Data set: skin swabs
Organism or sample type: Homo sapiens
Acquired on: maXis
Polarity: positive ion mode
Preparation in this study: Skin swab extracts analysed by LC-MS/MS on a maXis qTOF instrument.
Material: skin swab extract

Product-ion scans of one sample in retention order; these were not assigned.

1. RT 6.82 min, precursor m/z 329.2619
95.084; 31 / 96.097; 43 / 97.099; 28 / 135.114; 27 / 219.209; 51 / 237.218; 100 / 251.271; 33 / 311.266; 36 / 314.259; 27 / 327.379; 47

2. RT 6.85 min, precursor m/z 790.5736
117.090; 31 / 133.087; 100 / 142.163; 28 / 161.116; 33 / 312.363; 31 / 387.860; 25 / 389.237; 25 / 425.215; 49 / 591.364; 39 / 787.473; 31

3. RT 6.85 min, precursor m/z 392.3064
151.072; 11 / 159.120; 12 / 191.140; 10 / 195.130; 19 / 205.202; 10 / 281.189; 10 / 297.229; 10 / 374.228; 12 / 377.329; 31 / 392.312; 100

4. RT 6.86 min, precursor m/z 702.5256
89.061; 15 / 131.071; 31 / 133.086; 100 / 177.112; 28 / 178.114; 15 / 221.135; 29 / 503.310; 95 / 504.312; 39 / 685.509; 17 / 686.515; 19

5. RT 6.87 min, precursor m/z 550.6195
133.087; 1 / 147.103; 2 / 159.138; 1 / 201.156; 1 / 272.177; 1 / 298.343; 6 / 299.350; 2 / 471.352; 1 / 548.628; 1 / 550.627; 100

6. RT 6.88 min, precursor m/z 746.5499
107.069; 6 / 133.081; 8 / 178.118; 6 / 228.121; 7 / 283.176; 6 / 295.215; 7 / 308.769; 6 / 647.475; 6 / 648.513; 7 / 746.559; 100

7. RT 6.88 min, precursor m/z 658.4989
89.059; 19 / 131.070; 16 / 133.086; 94 / 177.113; 33 / 312.360; 67 / 415.254; 15 / 459.278; 100 / 460.280; 31 / 641.486; 13 / 641.512; 14

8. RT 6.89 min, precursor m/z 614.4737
89.060; 13 / 133.087; 62 / 177.112; 60 / 221.141; 16 / 283.176; 11 / 415.251; 100 / 416.262; 21 / 597.458; 26 / 610.935; 7 / 612.439; 7

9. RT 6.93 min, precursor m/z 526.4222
133.085; 21 / 177.109; 11 / 327.201; 100 / 328.205; 10 / 509.400; 18 / 510.417; 6 / 523.600; 19 / 524.597; 15 / 526.428; 81

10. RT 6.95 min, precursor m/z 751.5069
87.063; 1 / 663.457; 1 / 669.498; 1 / 729.469; 1 / 747.566; 2 / 748.566; 2 / 749.415; 1 / 749.501; 4 / 749.570; 2 / 751.518; 100

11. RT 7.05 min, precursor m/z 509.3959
133.086; 100 / 177.113; 36 / 221.138; 32 / 239.144; 16 / 283.172; 12 / 315.287; 31 / 327.203; 39 / 328.204; 16 / 421.359; 18 / 465.366; 56

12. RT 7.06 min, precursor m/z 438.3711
89.059; 6 / 133.086; 8 / 177.110; 5 / 239.148; 17 / 421.350; 100 / 422.353; 31 / 438.377; 18

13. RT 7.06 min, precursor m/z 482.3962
133.085; 9 / 177.114; 14 / 221.141; 7 / 283.170; 12 / 284.172; 6 / 421.358; 5 / 465.379; 100 / 466.383; 22 / 467.387; 9 / 482.403; 57

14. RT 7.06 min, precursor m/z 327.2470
109.100; 22 / 127.114; 100 / 202.102; 14 / 279.069; 20 / 285.268; 12 / 286.278; 5 / 310.324; 21

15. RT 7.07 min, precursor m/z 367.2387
80.949; 15 / 192.839; 12 / 196.038; 14 / 251.176; 17 / 301.146; 11 / 303.106; 9 / 314.058; 6 / 329.887; 9 / 365.308; 5 / 367.242; 100

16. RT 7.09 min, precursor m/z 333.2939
89.059; 9 / 89.075; 7 / 107.068; 13 / 128.151; 4 / 133.085; 11 / 151.097; 100

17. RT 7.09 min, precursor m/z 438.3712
89.058; 10 / 133.085; 8 / 177.108; 11 / 239.145; 22 / 240.149; 10 / 341.322; 7 / 421.352; 100 / 422.353; 24 / 423.361; 8 / 438.378; 23

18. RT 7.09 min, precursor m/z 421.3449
114.133; 23 / 133.088; 63 / 134.086; 22 / 217.196; 19 / 221.147; 25 / 239.147; 100 / 337.822; 22 / 355.284; 29 / 377.329; 72 / 387.213; 21

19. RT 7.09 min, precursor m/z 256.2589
88.076; 4 / 103.095; 7 / 153.902; 4 / 173.139; 6 / 209.193; 6 / 228.050; 4 / 256.263; 100

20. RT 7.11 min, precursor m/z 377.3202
89.058; 18 / 133.081; 28 / 133.096; 20 / 177.115; 18 / 183.209; 15 / 195.120; 100 / 196.129; 16 / 199.204; 14 / 210.897; 13 / 333.307; 14

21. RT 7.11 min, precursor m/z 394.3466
131.070; 13 / 147.083; 10 / 151.095; 10 / 195.121; 16 / 300.072; 10 / 304.125; 9 / 334.928; 13 / 353.312; 9 / 377.325; 100 / 378.324; 22

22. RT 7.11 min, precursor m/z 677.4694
133.087; 91 / 159.134; 97 / 223.157; 85 / 271.199; 100 / 305.260; 95 / 401.241; 100 / 473.317; 89 / 517.263; 92 / 561.132; 88 / 628.369; 79

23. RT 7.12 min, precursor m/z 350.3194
141.163; 84 / 151.099; 67 / 165.027; 31 / 193.143; 42 / 257.244; 54 / 270.316; 64 / 273.232; 38 / 302.053; 33 / 333.300; 100 / 334.295; 41

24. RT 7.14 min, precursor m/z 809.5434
248.200; 1 / 353.263; 2 / 375.215; 1 / 493.392; 1 / 700.164; 1 / 800.484; 1 / 805.602; 2 / 806.610; 2 / 807.541; 3 / 809.555; 100

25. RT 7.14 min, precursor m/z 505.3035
89.062; 13 / 99.118; 13 / 102.065; 15 / 147.102; 16 / 177.110; 39 / 227.201; 12 / 334.284; 13 / 475.328; 12 / 503.333; 100 / 503.378; 15

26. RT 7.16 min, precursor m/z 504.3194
127.154; 23 / 133.085; 58 / 177.121; 21 / 193.047; 19 / 205.137; 19 / 229.225; 20 / 297.205; 22 / 321.231; 28 / 501.370; 100 / 502.379; 36

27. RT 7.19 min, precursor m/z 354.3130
99.063; 15 / 113.076; 12 / 167.034; 9 / 228.120; 18 / 295.278; 16 / 313.290; 19 / 331.302; 52 / 332.308; 25 / 333.165; 10 / 354.317; 100

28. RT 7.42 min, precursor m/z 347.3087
85.103; 6 / 89.060; 39 / 107.071; 8 / 133.086; 25 / 134.090; 5 / 151.097; 100 / 152.098; 12 / 259.244; 10 / 305.248; 8 / 306.253; 5

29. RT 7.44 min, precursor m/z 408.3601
89.062; 16 / 117.092; 11 / 133.082; 23 / 134.091; 7 / 141.161; 6 / 151.095; 12 / 195.122; 57 / 347.314; 13 / 391.342; 100 / 392.344; 34

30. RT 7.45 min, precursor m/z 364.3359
88.046; 14 / 133.083; 15 / 151.096; 54 / 155.177; 9 / 197.225; 10 / 228.124; 10 / 297.847; 9 / 305.304; 9 / 347.313; 100 / 348.319; 25

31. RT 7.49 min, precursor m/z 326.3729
85.101; 4 / 98.985; 3 / 158.962; 2 / 167.122; 3 / 251.145; 2 / 267.265; 3 / 287.058; 2 / 312.168; 3 / 324.259; 3 / 326.376; 100

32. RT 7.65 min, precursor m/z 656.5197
177.111; 29 / 221.136; 30 / 257.251; 27 / 301.268; 37 / 447.365; 28 / 628.405; 100 / 628.906; 30 / 629.408; 20 / 639.501; 68 / 640.488; 19

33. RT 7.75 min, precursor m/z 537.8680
89.048; 81 / 89.060; 100 / 133.090; 77 / 282.288; 73 / 371.096; 77 / 372.109; 75 / 417.240; 78 / 507.344; 76 / 508.358; 70 / 537.874; 93

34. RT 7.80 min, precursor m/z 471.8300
89.060; 29 / 166.091; 20 / 191.088; 24 / 232.133; 32 / 313.312; 27 / 351.195; 69 / 351.688; 33 / 463.322; 100 / 463.826; 45 / 464.330; 32

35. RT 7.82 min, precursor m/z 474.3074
90.067; 14 / 117.093; 23 / 257.224; 12 / 287.264; 11 / 377.210; 14 / 421.246; 12 / 463.316; 20 / 471.376; 15 / 472.367; 17 / 474.312; 100

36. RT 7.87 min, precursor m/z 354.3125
78.004; 5 / 99.062; 6 / 101.044; 11 / 131.088; 6 / 313.308; 9 / 331.299; 56 / 332.304; 19 / 336.297; 7 / 352.389; 9 / 354.316; 100

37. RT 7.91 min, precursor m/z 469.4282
226.214; 100 / 269.257; 36 / 270.254; 27 / 287.269; 53 / 337.247; 12 / 451.432; 22 / 466.818; 10 / 467.313; 17 / 467.414; 12 / 469.430; 80

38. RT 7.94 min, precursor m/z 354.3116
85.102; 7 / 113.076; 9 / 129.072; 10 / 184.155; 7 / 228.115; 8 / 313.293; 34 / 314.292; 12 / 331.301; 79 / 332.308; 17 / 354.316; 100

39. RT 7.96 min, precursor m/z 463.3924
85.100; 41 / 103.075; 70 / 117.092; 48 / 133.088; 22 / 213.220; 22 / 213.242; 23 / 228.122; 22 / 271.265; 100 / 272.260; 39 / 463.398; 74

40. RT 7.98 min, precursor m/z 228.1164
96.937; 5 / 112.130; 3 / 185.107; 8 / 186.981; 6 / 210.110; 11 / 228.119; 100

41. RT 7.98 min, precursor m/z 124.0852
123.054; 6 / 123.089; 7 / 124.036; 10 / 124.066; 6 / 124.086; 100

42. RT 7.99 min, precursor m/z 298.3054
143.104; 76 / 205.055; 69 / 211.132; 67 / 214.106; 81 / 214.214; 90 / 238.104; 74 / 243.893; 100 / 257.238; 69 / 296.289; 65 / 296.329; 95

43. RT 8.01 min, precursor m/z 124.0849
123.041; 8 / 123.092; 13 / 124.088; 100

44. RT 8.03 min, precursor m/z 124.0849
107.075; 2 / 124.086; 100

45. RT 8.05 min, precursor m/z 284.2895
113.131; 100 / 123.121; 42 / 127.149; 43 / 155.175; 32 / 169.200; 51 / 213.183; 49 / 214.890; 27 / 228.117; 96 / 240.278; 42 / 256.826; 42

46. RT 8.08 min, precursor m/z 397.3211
195.123; 40 / 228.117; 100 / 238.029; 34 / 242.849; 26 / 269.074; 26 / 273.081; 34 / 331.003; 31 / 331.186; 43 / 333.179; 38

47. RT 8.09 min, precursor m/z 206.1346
95.049; 1 / 102.057; 5 / 161.128; 1 / 165.109; 1 / 170.117; 7 / 188.126; 20 / 189.134; 3 / 206.139; 100

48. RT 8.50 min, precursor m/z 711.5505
133.085; 39 / 177.108; 17 / 341.338; 12 / 353.219; 7 / 459.270; 7 / 459.297; 7 / 667.538; 8 / 707.511; 25 / 708.509; 100 / 709.516; 50

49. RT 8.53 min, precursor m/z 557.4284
103.074; 13 / 206.132; 15 / 315.185; 12 / 553.629; 15 / 553.883; 42 / 554.381; 100 / 554.646; 40 / 554.877; 25 / 554.908; 36 / 555.418; 22

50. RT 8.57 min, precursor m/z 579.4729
89.063; 60 / 117.087; 23 / 177.101; 39 / 177.109; 43 / 189.111; 32 / 315.298; 21 / 326.371; 52 / 473.414; 39 / 535.466; 31 / 579.480; 100

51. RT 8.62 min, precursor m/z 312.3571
120.061; 2 / 127.153; 4 / 141.159; 2 / 142.934; 2 / 197.154; 3 / 203.059; 3 / 228.124; 4 / 270.101; 2 / 310.311; 5 / 312.361; 100

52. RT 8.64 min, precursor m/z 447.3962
101.095; 12 / 117.087; 31 / 133.088; 20 / 141.161; 16 / 197.227; 41 / 255.264; 32 / 256.267; 18 / 313.309; 100 / 403.378; 12 / 447.402; 88

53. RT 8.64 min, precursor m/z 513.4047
228.119; 27 / 229.124; 8 / 247.011; 6 / 263.189; 6 / 264.854; 7 / 306.831; 7 / 344.031; 7 / 417.383; 5 / 511.390; 6 / 513.410; 100

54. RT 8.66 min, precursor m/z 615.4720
165.150; 2 / 188.124; 2 / 244.088; 3 / 282.319; 2 / 440.112; 2 / 470.356; 2 / 473.361; 2 / 611.906; 3 / 613.466; 11 / 615.479; 100

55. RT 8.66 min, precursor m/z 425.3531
149.048; 6 / 211.097; 9 / 228.117; 23 / 282.276; 6 / 308.962; 10 / 321.290; 8 / 342.781; 6 / 381.972; 7 / 382.994; 9 / 425.356; 100

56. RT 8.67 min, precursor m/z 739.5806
175.132; 49 / 228.118; 63 / 229.127; 45 / 257.245; 82 / 261.221; 56 / 285.280; 100 / 315.293; 59 / 319.260; 56 / 373.326; 54 / 739.590; 56

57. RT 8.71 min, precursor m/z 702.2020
223.066; 44 / 266.996; 24 / 299.060; 32 / 355.068; 59 / 356.068; 46 / 359.030; 32 / 371.103; 100 / 373.099; 30 / 429.087; 27 / 445.128; 55

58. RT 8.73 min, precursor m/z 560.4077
115.113; 100 / 117.090; 72 / 158.116; 22 / 175.135; 50 / 228.119; 39 / 233.171; 79 / 291.217; 18 / 393.163; 15 / 557.440; 27 / 558.442; 23

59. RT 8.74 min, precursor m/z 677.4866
186.091; 6 / 228.119; 4 / 331.166; 5 / 454.966; 4 / 605.403; 3 / 673.496; 4 / 674.523; 16 / 675.495; 7 / 675.528; 7 / 677.494; 100

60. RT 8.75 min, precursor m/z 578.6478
110.072; 69 / 115.113; 63 / 116.113; 61 / 162.904; 63 / 175.154; 70 / 229.114; 80 / 299.346; 100 / 326.371; 92 / 551.366; 58 / 557.320; 61

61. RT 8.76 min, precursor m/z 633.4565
285.274; 5 / 294.978; 4 / 424.090; 4 / 454.284; 4 / 477.701; 4 / 508.335; 4 / 574.417; 5 / 630.494; 5 / 631.465; 5 / 633.464; 100

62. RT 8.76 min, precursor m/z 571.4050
115.111; 77 / 117.091; 29 / 173.151; 26 / 214.155; 54 / 228.120; 100 / 289.256; 29 / 311.221; 29 / 446.978; 33 / 529.016; 26 / 569.435; 31

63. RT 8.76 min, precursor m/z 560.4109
109.073; 52 / 115.079; 41 / 116.102; 55 / 117.090; 100 / 173.154; 43 / 175.131; 76 / 228.118; 95 / 233.171; 44 / 292.245; 52 / 557.441; 52

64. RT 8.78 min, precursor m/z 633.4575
101.059; 13 / 188.933; 9 / 206.173; 10 / 228.119; 21 / 229.134; 11 / 298.951; 9 / 604.902; 9 / 618.313; 9 / 631.456; 14 / 633.462; 100

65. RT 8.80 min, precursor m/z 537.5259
228.122; 4 / 281.292; 20 / 282.279; 100 / 283.281; 16 / 299.307; 18 / 300.313; 7 / 537.532; 80

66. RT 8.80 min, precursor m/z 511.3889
98.982; 33 / 228.117; 69 / 229.122; 15 / 254.256; 17 / 296.323; 16 / 318.203; 19 / 357.219; 20 / 441.297; 19 / 508.582; 68 / 509.583; 100

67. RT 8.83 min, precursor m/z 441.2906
117.092; 24 / 237.151; 17 / 304.007; 23 / 316.160; 26 / 319.048; 22 / 347.173; 18 / 380.369; 29 / 397.821; 17 / 397.959; 17 / 441.294; 100

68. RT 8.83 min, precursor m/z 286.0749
80.939; 21 / 179.170; 15 / 201.163; 25 / 211.012; 25 / 228.120; 100 / 229.118; 21 / 282.970; 22 / 284.210; 19 / 284.292; 15 / 284.332; 82

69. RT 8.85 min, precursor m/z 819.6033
87.048; 50 / 228.122; 100 / 261.215; 53 / 559.527; 91 / 707.496; 49 / 717.582; 54 / 787.531; 55 / 816.505; 46 / 816.538; 51 / 816.662; 96

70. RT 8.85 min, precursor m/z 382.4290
129.047; 40 / 161.980; 11 / 228.128; 35 / 294.239; 35 / 301.188; 27 / 338.355; 40 / 340.353; 100 / 379.937; 19 / 380.418; 12

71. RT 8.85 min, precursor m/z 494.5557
171.122; 35 / 228.117; 74 / 271.207; 35 / 277.296; 41 / 286.070; 71 / 288.074; 100 / 325.052; 36 / 457.324; 41 / 479.338; 43 / 491.310; 44

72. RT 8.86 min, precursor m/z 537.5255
281.294; 19 / 282.278; 100 / 283.283; 22 / 299.305; 25 / 300.306; 8

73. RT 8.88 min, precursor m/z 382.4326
177.115; 64 / 181.004; 71 / 266.093; 77 / 326.183; 75 / 341.351; 100 / 380.433; 38

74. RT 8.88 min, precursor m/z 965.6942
117.089; 100 / 140.903; 53 / 311.154; 55 / 325.147; 61 / 729.695; 65 / 798.737; 53 / 825.054; 58 / 886.615; 73 / 963.587; 64 / 963.770; 54

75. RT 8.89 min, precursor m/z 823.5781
194.130; 22 / 228.130; 19 / 231.168; 20 / 445.282; 32 / 487.323; 21 / 598.389; 23 / 737.480; 48 / 819.612; 68 / 820.621; 61 / 821.601; 100

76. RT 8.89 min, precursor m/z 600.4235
81.032; 24 / 115.111; 90 / 117.094; 36 / 173.155; 100 / 174.156; 21 / 175.130; 39 / 228.117; 37 / 231.197; 28 / 347.274; 22 / 429.277; 17

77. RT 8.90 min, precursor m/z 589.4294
101.095; 26 / 115.074; 23 / 115.113; 73 / 117.091; 100 / 173.152; 78 / 175.131; 38 / 228.126; 24 / 233.173; 58 / 291.215; 31 / 587.557; 29

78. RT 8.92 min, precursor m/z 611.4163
115.113; 2 / 173.152; 3 / 228.119; 3 / 231.194; 2 / 272.209; 2 / 327.247; 2 / 563.388; 2 / 608.947; 3 / 609.448; 3 / 611.423; 100

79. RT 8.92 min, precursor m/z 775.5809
191.127; 2 / 234.010; 2 / 409.271; 2 / 605.468; 3 / 606.468; 2 / 606.568; 2 / 715.568; 2 / 773.481; 3 / 773.558; 3 / 775.589; 100

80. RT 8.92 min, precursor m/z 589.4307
115.112; 50 / 117.092; 56 / 173.153; 59 / 175.133; 82 / 233.176; 39 / 298.114; 24 / 310.310; 25 / 349.255; 38 / 587.549; 100 / 589.429; 45

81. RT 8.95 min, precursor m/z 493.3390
98.103; 34 / 167.179; 22 / 228.118; 100 / 242.288; 29 / 254.995; 23 / 286.075; 55 / 287.080; 39 / 318.795; 25 / 319.796; 26 / 398.996; 30

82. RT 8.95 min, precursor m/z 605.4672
228.127; 22 / 230.127; 13 / 357.154; 9 / 383.312; 22 / 401.990; 9 / 406.303; 9 / 439.372; 14 / 461.352; 11 / 603.449; 14 / 605.469; 100

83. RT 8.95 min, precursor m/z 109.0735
98.512; 24 / 109.074; 100

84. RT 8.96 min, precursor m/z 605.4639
103.073; 5 / 194.999; 6 / 228.125; 14 / 283.838; 6 / 383.317; 8 / 422.357; 6 / 505.319; 8 / 550.624; 8 / 603.445; 8 / 605.469; 100

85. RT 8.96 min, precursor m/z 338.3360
95.069; 10 / 111.104; 12 / 125.131; 15 / 135.116; 11 / 198.180; 9 / 201.167; 11 / 205.199; 13 / 228.119; 11 / 336.205; 9 / 338.339; 100

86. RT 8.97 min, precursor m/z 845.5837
227.200; 2 / 228.203; 2 / 524.406; 1 / 645.426; 3 / 807.991; 1 / 815.558; 1 / 829.286; 1 / 842.666; 1 / 843.237; 1 / 845.595; 100

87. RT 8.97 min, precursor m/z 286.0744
128.111; 6 / 157.954; 11 / 160.978; 7 / 228.119; 100 / 229.130; 13 / 232.097; 8 / 243.883; 7 / 245.886; 6 / 284.295; 18 / 284.327; 10

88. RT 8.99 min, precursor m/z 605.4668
183.173; 33 / 228.124; 100 / 234.008; 36 / 383.320; 36 / 405.308; 37 / 439.367; 34 / 537.543; 42 / 557.507; 46 / 603.156; 32 / 603.439; 29

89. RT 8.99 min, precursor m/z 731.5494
164.117; 42 / 228.124; 100 / 233.172; 39 / 257.241; 30 / 310.034; 35 / 323.144; 54 / 384.315; 29 / 632.605; 30 / 647.076; 31 / 729.551; 69

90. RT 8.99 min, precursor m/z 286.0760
124.080; 16 / 199.162; 10 / 202.043; 6 / 216.884; 7 / 222.862; 8 / 228.120; 100 / 229.109; 8 / 229.129; 23 / 281.900; 5 / 284.329; 33

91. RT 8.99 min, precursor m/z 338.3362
81.067; 11 / 113.094; 7 / 135.114; 9 / 142.166; 14 / 221.072; 9 / 227.219; 19 / 278.177; 9 / 321.314; 9 / 322.313; 16 / 338.339; 100

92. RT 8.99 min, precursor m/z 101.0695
100.110; 19 / 101.071; 100

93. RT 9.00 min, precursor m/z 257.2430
97.089; 3 / 139.111; 5 / 155.070; 3 / 159.130; 3 / 181.154; 2 / 187.174; 2 / 229.219; 4 / 240.250; 3 / 257.247; 100

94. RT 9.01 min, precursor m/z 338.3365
121.103; 9 / 123.116; 7 / 125.100; 9 / 163.133; 9 / 170.154; 12 / 211.099; 10 / 223.209; 13 / 235.238; 8 / 257.252; 29 / 338.337; 100

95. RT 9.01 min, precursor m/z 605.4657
197.982; 62 / 228.116; 80 / 384.326; 55 / 405.295; 100 / 439.376; 55 / 484.899; 52 / 550.541; 47 / 551.627; 59 / 557.501; 74 / 602.519; 53

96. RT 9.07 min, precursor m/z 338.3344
103.072; 51 / 142.156; 52 / 149.130; 26 / 151.093; 54 / 228.111; 56 / 256.262; 30 / 261.255; 51 / 280.061; 47 / 303.304; 34 / 321.310; 100

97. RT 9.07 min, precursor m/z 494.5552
124.086; 29 / 156.120; 25 / 156.999; 31 / 228.120; 100 / 270.319; 56 / 288.076; 65 / 318.788; 37 / 327.253; 25 / 341.201; 21 / 372.672; 21

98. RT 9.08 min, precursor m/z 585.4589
125.082; 6 / 283.842; 5 / 309.844; 6 / 347.235; 6 / 401.059; 5 / 475.187; 6 / 531.256; 5 / 583.452; 6 / 583.606; 9 / 585.467; 100

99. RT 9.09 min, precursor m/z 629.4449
81.029; 24 / 115.109; 52 / 117.089; 25 / 173.152; 100 / 228.121; 19 / 231.195; 70 / 289.239; 19 / 347.276; 20 / 429.283; 25 / 627.478; 53

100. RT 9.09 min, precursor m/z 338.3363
97.065; 18 / 114.093; 14 / 129.104; 16 / 137.141; 11 / 233.244; 11 / 269.263; 10 / 291.264; 13 / 302.249; 17 / 321.307; 11 / 338.340; 100
